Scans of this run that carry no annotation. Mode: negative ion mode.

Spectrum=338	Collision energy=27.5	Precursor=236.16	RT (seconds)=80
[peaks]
191.99 | 1.000
$$$$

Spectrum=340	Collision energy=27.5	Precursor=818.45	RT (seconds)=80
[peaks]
656.19 | 0.229
677.21 | 0.264
698.08 | 0.183
707.17 | 0.206
737.18 | 1.000
737.91 | 0.065
758.36 | 0.725
779.18 | 0.819
788.15 | 0.454
$$$$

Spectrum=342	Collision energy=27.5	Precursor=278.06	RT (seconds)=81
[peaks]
101.01 | 0.067
116.04 | 0.127
158.16 | 0.067
160.99 | 0.101
187.97 | 1.000
217.99 | 0.115
230.06 | 0.435
260.05 | 0.112
$$$$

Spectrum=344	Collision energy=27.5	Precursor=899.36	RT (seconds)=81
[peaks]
647.17 | 0.087
698.20 | 0.082
707.09 | 0.058
737.16 | 0.493
758.29 | 0.290
779.19 | 0.242
788.13 | 0.163
818.18 | 0.948
818.81 | 0.061
819.51 | 0.053
827.06 | 0.057
839.24 | 0.847
860.25 | 1.000
869.04 | 0.406
869.82 | 0.042
$$$$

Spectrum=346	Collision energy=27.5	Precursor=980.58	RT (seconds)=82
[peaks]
647.27 | 0.053
728.42 | 0.076
779.52 | 0.107
788.45 | 0.079
818.39 | 0.439
839.34 | 0.165
839.95 | 0.058
860.26 | 0.212
861.00 | 0.057
869.31 | 0.199
899.26 | 1.000
920.27 | 0.464
920.91 | 0.123
941.48 | 0.628
950.40 | 0.276
$$$$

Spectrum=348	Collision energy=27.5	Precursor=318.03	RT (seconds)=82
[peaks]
274.05 | 1.000
$$$$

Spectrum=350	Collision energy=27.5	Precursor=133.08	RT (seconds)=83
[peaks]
133.12 | 1.000
$$$$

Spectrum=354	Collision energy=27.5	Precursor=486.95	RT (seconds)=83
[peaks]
243.05 | 1.000
$$$$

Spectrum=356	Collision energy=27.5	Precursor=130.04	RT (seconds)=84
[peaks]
57.01 | 0.001
71.00 | 0.001
72.09 | 0.001
82.90 | 0.001
84.04 | 0.001
84.95 | 0.001
86.96 | 0.001
101.11 | 0.001
110.97 | 0.001
113.11 | 0.001
130.18 | 1.000
$$$$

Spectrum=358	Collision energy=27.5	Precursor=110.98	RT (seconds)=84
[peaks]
110.95 | 1.000
$$$$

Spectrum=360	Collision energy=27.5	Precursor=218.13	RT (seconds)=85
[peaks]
87.96 | 1.000
146.07 | 0.073
$$$$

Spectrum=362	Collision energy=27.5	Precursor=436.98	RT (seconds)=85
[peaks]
217.98 | 1.000
$$$$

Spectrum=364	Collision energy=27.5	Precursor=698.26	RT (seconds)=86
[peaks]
256.34 | 0.124
340.40 | 0.254
355.19 | 0.204
373.14 | 0.133
380.25 | 0.124
386.30 | 0.281
391.52 | 0.116
395.80 | 0.439
478.24 | 0.601
479.38 | 0.829
517.51 | 0.224
528.24 | 0.217
567.08 | 0.537
586.32 | 0.251
587.59 | 0.448
607.10 | 0.184
610.48 | 0.243
629.32 | 0.192
637.79 | 0.133
642.44 | 0.904
647.03 | 0.851
654.02 | 0.868
659.33 | 0.326
666.28 | 0.424
667.80 | 0.721
668.92 | 0.256
673.08 | 0.683
676.75 | 0.453
678.96 | 0.820
679.65 | 0.574
680.30 | 0.426
681.15 | 0.512
682.00 | 0.690
688.61 | 0.622
689.91 | 1.000
690.55 | 0.799
$$$$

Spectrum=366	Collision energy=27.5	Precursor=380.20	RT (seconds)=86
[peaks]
234.04 | 0.119
251.14 | 0.112
362.11 | 1.000
363.12 | 0.191
$$$$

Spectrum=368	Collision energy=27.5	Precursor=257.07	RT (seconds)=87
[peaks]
124.98 | 1.000
$$$$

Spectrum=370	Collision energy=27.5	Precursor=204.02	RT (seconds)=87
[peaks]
159.96 | 1.000
161.02 | 0.090
$$$$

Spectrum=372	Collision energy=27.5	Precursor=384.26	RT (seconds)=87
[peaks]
129.02 | 0.069
135.00 | 1.000
136.14 | 0.062
176.01 | 0.193
188.00 | 0.238
248.01 | 0.716
249.10 | 0.064
254.04 | 0.159
282.94 | 0.044
$$$$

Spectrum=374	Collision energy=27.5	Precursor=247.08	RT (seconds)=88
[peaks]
117.92 | 1.000
127.89 | 0.542
$$$$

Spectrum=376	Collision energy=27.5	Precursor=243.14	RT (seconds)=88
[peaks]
180.09 | 0.069
198.06 | 1.000
201.16 | 0.140
$$$$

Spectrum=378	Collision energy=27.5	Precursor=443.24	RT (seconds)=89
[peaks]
282.09 | 0.063
314.23 | 0.051
326.08 | 0.763
327.19 | 0.142
339.23 | 0.102
340.18 | 0.079
355.27 | 0.142
357.26 | 0.223
381.17 | 0.443
382.24 | 0.095
383.18 | 0.072
399.12 | 0.599
400.37 | 0.196
401.24 | 1.000
402.21 | 0.243
425.09 | 0.259
426.24 | 0.055
$$$$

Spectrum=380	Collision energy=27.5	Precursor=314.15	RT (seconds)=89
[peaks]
152.12 | 1.000
$$$$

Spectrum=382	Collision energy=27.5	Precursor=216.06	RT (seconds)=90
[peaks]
79.91 | 0.132
80.80 | 0.139
135.94 | 1.000
137.05 | 0.095
197.14 | 0.046
215.93 | 0.133
$$$$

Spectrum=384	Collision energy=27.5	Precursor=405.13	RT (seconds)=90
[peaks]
124.95 | 0.210
166.99 | 0.103
183.20 | 0.365
210.97 | 0.100
225.04 | 1.000
241.55 | 0.219
242.26 | 0.128
243.13 | 0.110
253.97 | 0.136
268.01 | 0.229
270.98 | 0.376
274.05 | 0.188
274.71 | 0.259
276.96 | 0.123
283.02 | 0.129
289.30 | 0.108
293.21 | 0.207
295.76 | 0.269
306.25 | 0.094
315.33 | 0.246
316.08 | 0.174
326.26 | 0.369
332.27 | 0.299
333.29 | 0.185
339.01 | 0.100
342.27 | 0.112
343.47 | 0.133
358.14 | 0.216
360.59 | 0.134
361.31 | 0.123
362.43 | 0.093
379.13 | 0.246
382.22 | 0.154
386.24 | 0.708
387.20 | 0.436
387.86 | 0.190
$$$$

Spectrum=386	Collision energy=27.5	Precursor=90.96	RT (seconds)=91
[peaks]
58.99 | 0.062
71.01 | 0.096
88.97 | 0.051
90.92 | 1.000
$$$$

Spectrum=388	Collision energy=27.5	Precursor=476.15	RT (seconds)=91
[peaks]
143.06 | 0.113
152.03 | 0.847
161.01 | 0.079
167.13 | 0.043
178.95 | 0.456
241.05 | 0.067
263.04 | 0.083
323.08 | 1.000
432.26 | 0.056
457.94 | 0.060
$$$$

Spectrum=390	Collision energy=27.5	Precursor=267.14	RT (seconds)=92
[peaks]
134.90 | 1.000
$$$$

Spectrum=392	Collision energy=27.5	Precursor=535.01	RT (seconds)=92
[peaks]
267.21 | 1.000
$$$$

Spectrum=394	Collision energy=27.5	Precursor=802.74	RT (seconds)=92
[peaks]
267.05 | 0.531
534.94 | 1.000
$$$$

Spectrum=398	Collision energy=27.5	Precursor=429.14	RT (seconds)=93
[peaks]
134.96 | 1.000
135.97 | 0.047
$$$$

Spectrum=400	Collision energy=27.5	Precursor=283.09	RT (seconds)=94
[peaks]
150.97 | 1.000
$$$$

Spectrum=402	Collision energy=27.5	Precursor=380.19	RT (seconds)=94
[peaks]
146.03 | 0.040
263.07 | 0.061
308.14 | 1.000
309.19 | 0.129
362.13 | 0.214
$$$$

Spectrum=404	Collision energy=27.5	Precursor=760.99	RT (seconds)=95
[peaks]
380.17 | 1.000
477.21 | 0.043
$$$$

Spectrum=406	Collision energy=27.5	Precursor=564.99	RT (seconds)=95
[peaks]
282.09 | 1.000
$$$$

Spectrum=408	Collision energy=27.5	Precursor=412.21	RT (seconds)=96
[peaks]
128.06 | 0.068
134.97 | 0.335
282.95 | 1.000
284.08 | 0.066
$$$$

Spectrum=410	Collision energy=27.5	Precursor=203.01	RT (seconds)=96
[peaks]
96.92 | 0.042
121.04 | 0.041
122.86 | 0.467
160.01 | 0.070
172.99 | 1.000
173.92 | 0.067
202.96 | 0.066
$$$$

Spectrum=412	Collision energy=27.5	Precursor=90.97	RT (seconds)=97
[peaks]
58.93 | 0.058
70.96 | 0.099
88.96 | 0.037
90.88 | 1.000
$$$$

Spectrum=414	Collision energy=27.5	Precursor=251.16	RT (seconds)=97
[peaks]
134.98 | 1.000
136.04 | 0.059
161.00 | 0.046
$$$$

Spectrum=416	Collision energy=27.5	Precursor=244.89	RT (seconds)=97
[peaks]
130.00 | 0.065
162.02 | 1.000
227.09 | 0.075
$$$$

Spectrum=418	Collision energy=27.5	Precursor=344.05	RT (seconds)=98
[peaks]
189.98 | 0.299
233.99 | 0.087
282.09 | 0.189
300.05 | 1.000
326.22 | 0.065
$$$$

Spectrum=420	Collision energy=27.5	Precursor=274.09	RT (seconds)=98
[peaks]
173.11 | 0.117
230.14 | 1.000
$$$$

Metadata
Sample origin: Rattus norvegicus
Acquired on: Thermo Q Exactive Orbitrap
Sample: method: negative mode, reversed phase C18-PFP; material: brain tissue; chromatography: Reversed phase; ACE Excel 2 C18-PFP (100 x 2.1mm, 2um)
Dataset: Cocaine administration and withdrawal
Accession: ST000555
